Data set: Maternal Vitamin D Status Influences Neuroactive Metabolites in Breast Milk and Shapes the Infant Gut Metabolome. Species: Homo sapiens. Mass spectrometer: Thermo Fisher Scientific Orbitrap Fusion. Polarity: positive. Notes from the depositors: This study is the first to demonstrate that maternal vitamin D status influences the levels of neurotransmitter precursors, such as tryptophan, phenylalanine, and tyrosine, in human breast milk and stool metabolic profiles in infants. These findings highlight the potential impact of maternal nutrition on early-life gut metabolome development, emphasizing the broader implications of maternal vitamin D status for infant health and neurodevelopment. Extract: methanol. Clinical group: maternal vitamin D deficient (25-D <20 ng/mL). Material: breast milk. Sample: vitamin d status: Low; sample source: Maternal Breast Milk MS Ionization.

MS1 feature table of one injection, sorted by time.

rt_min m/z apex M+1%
26.59 251.0467 1.2e4 -
26.61 112.0180 9.6e4 -
26.62 206.1057 4.3e4 -
26.62 147.9311 6.8e4 -
26.64 207.1034 1.8e4 -
26.64 226.6190 2.8e4 -
26.64 383.2440 2.2e4 31
26.64 377.2657 1.7e4 -
26.65 371.3007 6.1e4 -
26.65 263.2369 2.2e4 -
26.65 371.3651 1.2e4 -
26.69 371.3405 1.8e4 -
26.70 112.0180 9.7e4 -
26.70 371.2652 1.2e4 -
26.71 369.3192 1.4e4 -
26.75 405.3213 1.8e4 -
26.76 371.3009 6.7e4 22
26.76 427.3029 1.3e4 -
26.76 327.7032 1.2e4 -
26.76 331.2090 1.2e4 -
26.76 526.4308 1.6e4 26
26.82 147.0652 6.6e4 -
26.82 371.3437 1.3e4 -
26.82 372.3038 1.3e4 -
26.82 482.4047 1.7e4 33
26.85 438.3786 1.7e4 27
26.85 487.3603 1.6e4 -
26.85 437.2356 1.6e4 -
26.91 371.3685 1.3e4 -
26.91 369.1845 1.2e4 -
26.93 421.3522 1.4e4 -
26.94 443.3340 3.2e4 -
26.94 377.3257 3.1e4 33
26.94 399.3080 3.0e4 32
26.94 147.0652 6.6e4 -
26.94 355.2820 4.2e4 -
26.94 394.3526 2.3e4 24
26.96 367.1892 2.7e4 -
26.97 371.2607 1.3e4 -
26.99 112.0180 9.1e4 -
27.00 350.3265 1.4e4 -
27.03 112.0181 8.0e4 -
27.04 429.3684 1.4e4 -
27.05 129.0546 7.9e4 -
27.08 235.6338 1.8e4 -
27.08 352.1782 1.2e4 -
27.09 162.0761 6.7e4 -
27.11 550.6280 1.0e5 43
27.15 434.3011 4.8e4 -
27.15 371.3009 4.3e4 -
27.15 403.3420 2.2e4 -
27.15 428.3548 2.1e4 24
27.15 548.4409 1.4e4 -
27.16 147.0652 6.1e4 -
27.19 112.0180 6.9e4 -
27.19 129.0546 6.7e4 -
27.19 427.2452 1.8e4 -
27.19 487.3603 1.4e4 -
27.19 601.4431 1.3e4 40
27.22 256.2635 7.3e4 18
27.22 585.4483 1.5e4 -
27.22 354.3186 1.2e4 -
27.26 371.3365 1.8e4 -
27.27 129.0546 7.4e4 8
27.28 146.9803 8.4e4 -
27.32 234.0972 1.3e4 -
27.43 625.5575 1.1e5 47
27.43 524.3823 6.9e4 65
27.43 239.2369 3.2e4 22
27.43 353.2664 2.2e4 -
27.43 641.4775 2.0e4 54
27.43 479.3705 1.3e4 32
27.44 360.7437 2.4e4 -
27.44 257.2475 2.2e4 -
27.44 255.2319 1.7e4 -
27.45 236.1299 6.9e4 -
27.47 235.6339 4.5e4 -
27.47 236.6316 2.0e4 -
27.48 190.0009 1.9e4 -
27.48 214.6190 1.6e4 -
27.50 434.3011 5.2e4 12
27.50 360.2420 4.7e4 -
27.50 255.6455 2.0e4 -
27.54 147.0652 5.4e4 -
27.54 365.1057 1.5e4 -
27.56 371.3284 5.7e4 -
27.57 435.2949 3.3e4 20
27.57 548.4411 1.9e4 -
27.57 477.4050 1.6e4 -
27.57 607.4052 1.4e4 -
27.57 580.4928 1.2e4 -
27.59 147.0652 4.6e4 -
27.59 371.2929 1.3e4 -
27.60 139.9879 1.2e5 -
27.66 188.9577 8.6e4 -
27.66 427.3610 8.1e4 14
27.66 371.3283 5.4e4 -
27.66 405.3214 1.8e4 -
27.66 428.3547 1.8e4 -
27.66 339.1626 1.8e4 -
